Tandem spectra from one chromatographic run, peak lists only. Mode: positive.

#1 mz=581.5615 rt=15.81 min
>33%: [308.2944	282.2788]
8-33%: [563.5519	325.3209	307.3102	299.3053	281.2947]

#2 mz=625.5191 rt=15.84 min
>33%: [325.3210	308.2945	307.3104]
8-33%: [589.5662]

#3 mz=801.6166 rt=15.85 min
>33%: [198.0888]
8-33%: [602.5238	199.0923	184.0732	139.0155	86.0970]
<8%: [646.4884	200.0940	134.9819	121.1011	102.0555	95.0860	92.1113	81.0706]

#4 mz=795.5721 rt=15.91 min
>33%: [184.0732]
8-33%: [185.0767	86.0970]
<8%: [146.9814	125.0000	87.1005]

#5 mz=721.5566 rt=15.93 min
>33%: [198.0889	184.0733]
8-33%: [199.0921	185.0769	139.0152	86.0970]
<8%: [186.0775	125.0002	87.1003]

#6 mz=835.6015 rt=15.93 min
>33%: [184.0732]
8-33%: [185.0771	146.9816	125.0001	86.0971]
<8%: [584.4712]

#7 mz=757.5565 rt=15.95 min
>33%: [184.0733]
8-33%: [185.0768	86.0970]
<8%: [574.4846	146.9816	124.9999]

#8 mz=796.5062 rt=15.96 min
>33%: [198.0888	184.0732]
8-33%: [728.5204	669.4436	545.4528	523.4720	146.9816	139.0154	86.0970]
<8%: [185.0766	95.0859]

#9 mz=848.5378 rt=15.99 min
>33%: [780.5490	721.4759	597.4848	198.0888	146.9816	86.0970]
8-33%: [575.5038	139.0154]
<8%: [628.9698	566.8573	222.0134	184.0730	135.1167	124.8284	109.1014	95.0861	83.0860	81.0706]

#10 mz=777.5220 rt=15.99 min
>33%: [622.4886	184.0732	178.0236	134.9816]
8-33%: [734.4813	198.0891]
<8%: [636.5032	600.5018	313.2727	244.8952	201.0956	200.0932	199.0918	185.1325	95.0860	91.0551	86.0969	81.0705]

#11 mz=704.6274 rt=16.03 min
>33%: [184.0734]
8-33%: [704.6347	185.0770	86.0971]
<8%: [549.4891	125.0000]

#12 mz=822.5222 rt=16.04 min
>33%: [754.5346	695.4610	571.4694	198.0888	146.9816	86.0970]
8-33%: [549.4868	184.0733	139.0152]
<8%: [441.2388	439.2197	222.0136	109.1016	97.1016	95.0860	81.0707]

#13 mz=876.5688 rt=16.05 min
>33%: [749.5080	625.5152	146.9817]
8-33%: [808.5891	603.5325	198.0884	86.0970]
<8%: [868.9886	554.0571	501.8940	198.1501	184.0740	121.1008	92.1048	91.9386]

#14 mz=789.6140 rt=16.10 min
>33%: [184.0732]
8-33%: [186.0778	185.0768	86.0971]
<8%: [604.5372	125.0001]

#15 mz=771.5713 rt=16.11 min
>33%: [184.0732]
8-33%: [198.0889	185.0768	86.0971]
<8%: [226.9509	125.0000]

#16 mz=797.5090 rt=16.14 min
>33%: [198.0889	184.0733	146.9817	86.0970]
8-33%: [729.5220	670.4473	546.4572	524.4753	199.0918	139.0156]
<8%: [576.5057	545.4547	490.5802	185.0766	125.0000	97.1018	92.1115	87.1005]

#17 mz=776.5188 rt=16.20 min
>33%: [621.4849	198.0889	184.0733	134.9818]
8-33%: [200.0932	199.0924	178.0240	139.0155	86.0972]
<8%: [733.4752	621.3925	599.5057	577.5167	477.2351	313.2726	140.0185	95.0859	81.0706]

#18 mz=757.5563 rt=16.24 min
>33%: [184.0733]
8-33%: [185.0769	86.0970]
<8%: [574.4869	146.9817	124.9999]

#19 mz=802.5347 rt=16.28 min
>33%: [647.5011	198.0888	178.0237	134.9818]
8-33%: [759.4937	619.4693	603.5336	339.2892	200.0934	199.0923	184.0733	139.0156	86.0971]
<8%: [625.5143	477.2384	146.9814	121.1011	95.0857]

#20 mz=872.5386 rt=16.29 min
>33%: [745.4776	621.4852	146.9816]
8-33%: [804.5504	222.0132	86.0970]
<8%: [462.0015	443.7936	368.8753	198.0887	120.9667	77.0856]

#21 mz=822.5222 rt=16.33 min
>33%: [754.5346	695.4612	571.4694	198.0889	146.9817	86.0970]
8-33%: [549.4879	184.0733	139.0155]
<8%: [222.0137	109.1016	95.0859	83.0861	81.0705]

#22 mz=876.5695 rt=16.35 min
>33%: [749.5070	625.5152	146.9817	86.0971]
8-33%: [808.5857	603.5306	198.0893	184.0736]
<8%: [624.5005	467.2524	380.0016	252.0981	154.0020	121.1013	97.1015	95.0862	92.1048	81.0707]

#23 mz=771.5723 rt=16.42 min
>33%: [184.0733]
8-33%: [185.0769	86.0971]
<8%: [198.0890	162.9556	125.0000]

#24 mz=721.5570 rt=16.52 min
>33%: [198.0888	184.0732]
8-33%: [199.0927	185.0766	139.0155	86.0971]
<8%: [124.9998]

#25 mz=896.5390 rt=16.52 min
>33%: [769.4774	645.4841	146.9816]
8-33%: [828.5434	623.5021	195.0361	116.9682	86.0970]
<8%: [758.7075	699.4080	387.3012	92.1044	91.0546]

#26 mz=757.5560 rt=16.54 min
>33%: [184.0732]
8-33%: [185.0766	86.0970]
<8%: [574.4856	146.9817	124.9998]

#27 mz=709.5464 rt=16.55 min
>33%: [185.0769	184.0732]
8-33%: [186.0776	86.0970]
<8%: [673.6591	409.4174	381.3830	187.0808	125.0002	87.1004]

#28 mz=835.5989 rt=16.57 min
>33%: [184.0732]
8-33%: [186.0772	185.0768	86.0970]
<8%: [146.9814	125.0000]

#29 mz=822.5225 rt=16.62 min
>33%: [754.5350	695.4615	571.4690	549.4877	146.9817]
8-33%: [198.0888	184.0732	86.0971]
<8%: [139.0150	109.1018	97.1017	95.0860	83.0861	81.0704]

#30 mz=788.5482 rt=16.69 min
>33%: [184.0733]
8-33%: [603.5338	185.0769	86.0971]
<8%: [198.0889	186.0775	124.9998	109.1015	95.0862	83.0862	81.0706]

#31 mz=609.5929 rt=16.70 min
>33%: [310.3100	308.2944]
8-33%: [591.5817	327.3366	325.3209	309.3260	307.3105]

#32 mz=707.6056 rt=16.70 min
>33%: [184.0733]
8-33%: [707.6060	185.0768]
<8%: [124.9998	86.0970]

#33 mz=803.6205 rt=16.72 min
>33%: [195.0360	116.9682]
8-33%: [199.0923	198.0891	184.0736	134.9808	118.1229]
<8%: [703.6882	648.4951	604.5364	310.3094	308.2963	200.0924	152.9891	95.0861	92.1119	86.0970	81.0705]

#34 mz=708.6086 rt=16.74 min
>33%: [184.0733]
8-33%: [708.6096	186.0777	185.0768	86.0971]
<8%: [125.0000	87.1003]

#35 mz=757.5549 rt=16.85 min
>33%: [184.0733]
8-33%: [146.9816	86.0970]
<8%: [698.4739	574.4828	552.5018	185.0766	124.9997]

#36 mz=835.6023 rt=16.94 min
>33%: [184.0733]
8-33%: [185.0770	86.0971]
<8%: [186.0776	146.9817	124.9999]

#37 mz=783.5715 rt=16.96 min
>33%: [184.0732]
8-33%: [185.0767	86.0970]
<8%: [600.5020	146.9815	124.9998]

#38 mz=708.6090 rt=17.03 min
>33%: [708.6093	184.0733]
8-33%: [186.0778	185.0769	86.0970]
<8%: [125.0000]

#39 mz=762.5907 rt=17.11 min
>33%: [184.0733]
8-33%: [577.5194	186.0776	185.0768	86.0971]
<8%: [125.0000	95.0861]

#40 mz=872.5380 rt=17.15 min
>33%: [745.4760	621.4846	146.9817]
8-33%: [804.5482	599.5078	313.2729	222.0137	86.0970]
<8%: [673.5129	489.2348	120.9661	81.0703]

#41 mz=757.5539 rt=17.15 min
>33%: [184.0734]
8-33%: [146.9818	86.0971]
<8%: [757.5449	698.4806	574.4848	573.4814	552.5057	185.0773	147.9849	125.0000]

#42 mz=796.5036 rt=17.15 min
>33%: [184.0734	146.9818]
8-33%: [728.5185	669.4467	545.4548	523.4719	198.0889	86.0971]
<8%: [162.9554	139.0156	124.9998	95.0861]

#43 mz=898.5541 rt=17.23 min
>33%: [771.4924	647.5002	146.9816]
8-33%: [830.5643	625.5184	86.0970]
<8%: [752.1059	489.2327	425.4302	339.2865	184.0736	81.0707]

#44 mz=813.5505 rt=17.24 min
>33%: [184.0733]
8-33%: [672.5057	628.5384	185.0769	86.0970]
<8%: [650.5226	342.3091	341.3044	198.0887	164.0083	146.9819	124.9998	120.9662	95.0862	93.0703	91.0547	85.1018	81.0705]

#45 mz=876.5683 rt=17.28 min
>33%: [749.5054	625.5143	198.0888	146.9818	86.0970]
8-33%: [808.5785	808.4692	603.5332]
<8%: [487.2203	467.2496	461.2952	373.2152	195.0350	184.0730	139.0143	97.1020	95.0861	92.1113]

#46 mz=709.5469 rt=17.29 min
>33%: [185.0769	184.0732]
8-33%: [186.0777	86.0971]
<8%: [673.6578	381.3833	125.0001	100.1127	92.1043]

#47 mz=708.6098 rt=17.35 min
>33%: [708.6089	184.0733]
8-33%: [186.0777	185.0768	86.0970]
<8%: [125.0000]

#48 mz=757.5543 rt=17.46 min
>33%: [184.0733]
8-33%: [574.4863	146.9816	86.0971]
<8%: [698.4744	573.4798	552.5018	185.0768	147.9849	125.0002]

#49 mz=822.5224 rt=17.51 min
>33%: [754.5350	695.4617	571.4694	146.9817]
8-33%: [549.4877	184.0733	86.0971]
<8%: [439.2195	198.0894	109.1012	95.0860	83.0862	81.0706]

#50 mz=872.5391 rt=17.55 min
>33%: [745.4764	621.4853	146.9817]
8-33%: [804.5469	184.0732	86.0971]
<8%: [500.2054	359.1417	357.1310	338.1274	336.3532	313.2714	93.0708]

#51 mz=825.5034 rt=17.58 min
>33%: [487.2215	441.2372	198.0890]
8-33%: [757.5511	698.4764	574.4867	552.5019	339.2885	222.0138	199.0923	184.0737	176.9920	146.9815	139.0153	120.9664	86.0970]
<8%: [109.1015	95.0862]

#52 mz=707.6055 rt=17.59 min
>33%: [707.6059	184.0734]
8-33%: [185.0768	86.0971]
<8%: [124.9999]

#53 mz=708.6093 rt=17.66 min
>33%: [708.6088	184.0733]
8-33%: [185.0769]
<8%: [308.2938	186.0778	125.0000	87.1003	86.0971]

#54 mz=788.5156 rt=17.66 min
>33%: [184.0733]
8-33%: [647.5000	185.0768	86.0970]
<8%: [603.5358	198.0889	186.0777	164.0082	124.9997	120.9663]

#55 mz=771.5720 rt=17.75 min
>33%: [184.0733]
8-33%: [185.0770	86.0971]
<8%: [630.5529	146.9817	125.0002]

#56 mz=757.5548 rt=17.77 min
>33%: [184.0733	146.9817]
8-33%: [698.4816	574.4879	552.5045	86.0970]
<8%: [757.5465	573.4822	551.5008	147.9851	125.0001	95.0861	85.1019	81.0707]

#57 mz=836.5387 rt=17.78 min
>33%: [184.0734]
8-33%: [585.4843	185.0771	146.9818	86.0971]
<8%: [768.5491	709.4810	653.5455	563.5056	186.0780	125.0001]

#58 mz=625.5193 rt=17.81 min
>33%: [325.3210	308.2946	307.3106]
8-33%: [589.5665]

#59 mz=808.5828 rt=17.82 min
>33%: [184.0733]
8-33%: [625.5146	146.9817	86.0970]
<8%: [808.5756	749.5103	603.5317	125.0000]

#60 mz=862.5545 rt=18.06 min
>33%: [611.5005	184.0734	146.9818]
8-33%: [794.5699	735.4928	589.5198	185.0766	86.0971]
<8%: [236.0298	125.0002	121.1014	102.0555	97.1015	95.0862	81.0705]

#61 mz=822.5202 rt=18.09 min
>33%: [571.4685	184.0734	146.9816]
8-33%: [754.5369	695.4606	549.4871	86.0971]
<8%: [639.5290	198.0890	162.9562	125.0003	95.0863	83.0860	81.0705]

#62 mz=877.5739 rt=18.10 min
>33%: [809.5876	750.5091	626.5189	146.9817]
8-33%: [625.5138	604.5375	86.0973]
<8%: [615.5256	600.8563	404.4438	340.0412	198.0891	81.0706]

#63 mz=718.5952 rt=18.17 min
>33%: [184.0734]
8-33%: [577.5165	185.0769	86.0971]
<8%: [124.9999	109.1017	97.1019	95.0862	83.0861	81.0706]

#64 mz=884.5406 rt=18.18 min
>33%: [236.0294	134.9817]
8-33%: [671.4990]
<8%: [701.5379	621.2781	146.9821	124.0367	92.1110	81.0707]

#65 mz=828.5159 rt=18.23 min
>33%: [206.0187	198.0888	134.9816]
8-33%: [760.4883	673.5161	645.4825	139.0154]
<8%: [623.4961	226.9521	199.0920	184.0736	178.0237	159.1169	146.9816	109.1010	102.0557	86.0970	81.0706]

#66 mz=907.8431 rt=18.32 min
>33%: [325.3210	308.2946	307.3106]
8-33%: [589.5662]
<8%: [630.5516]

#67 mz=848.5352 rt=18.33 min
>33%: [721.4758	597.4844	184.0733	146.9817	86.0971]
8-33%: [780.5543	575.5012	236.0296	198.0900]
<8%: [823.1670	712.8497	609.6550	329.3910	311.7955	281.0433	269.7186	153.8414	131.8571]

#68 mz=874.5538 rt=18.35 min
>33%: [747.4916	623.5004	146.9816]
8-33%: [806.5639	601.5178	86.0972]
<8%: [491.2496	480.3060	184.0727	109.1013	95.0864	93.0706	92.1108]

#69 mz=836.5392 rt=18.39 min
>33%: [184.0732]
8-33%: [146.9817	86.0970]
<8%: [768.5515	709.4760	585.4854	563.5051	236.0290	185.0766	124.9996]

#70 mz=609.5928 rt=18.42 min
>33%: [310.3100	308.2945]
8-33%: [591.5815	327.3366	325.3211	309.3260	307.3103]

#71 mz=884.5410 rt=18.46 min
>33%: [236.0293	134.9818]
8-33%: [671.4985]
<8%: [146.9814	124.0370]

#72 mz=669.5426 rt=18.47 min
>33%: [669.5404]
8-33%: [312.2975	311.2942	284.2664	283.2618	105.0705]
<8%: [387.3468	386.3385	385.3296	163.1680]

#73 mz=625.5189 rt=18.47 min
>33%: [325.3211	308.2945	307.3105]
8-33%: [589.5662]

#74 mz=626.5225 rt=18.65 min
>33%: [326.3243	325.3209	309.2978	308.2901	307.3103]
8-33%: [590.5694]
<8%: [572.5566	95.0863]

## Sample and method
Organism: Homo sapiens
Instrument: Exactive (Thermo Scientific)
Strain: HepG2
Treatment: untreated control
Material: hepatoma cells
Extract: chloroform/methanol
Project: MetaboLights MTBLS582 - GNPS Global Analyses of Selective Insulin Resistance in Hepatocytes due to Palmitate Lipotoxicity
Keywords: Homo sapiens
Repository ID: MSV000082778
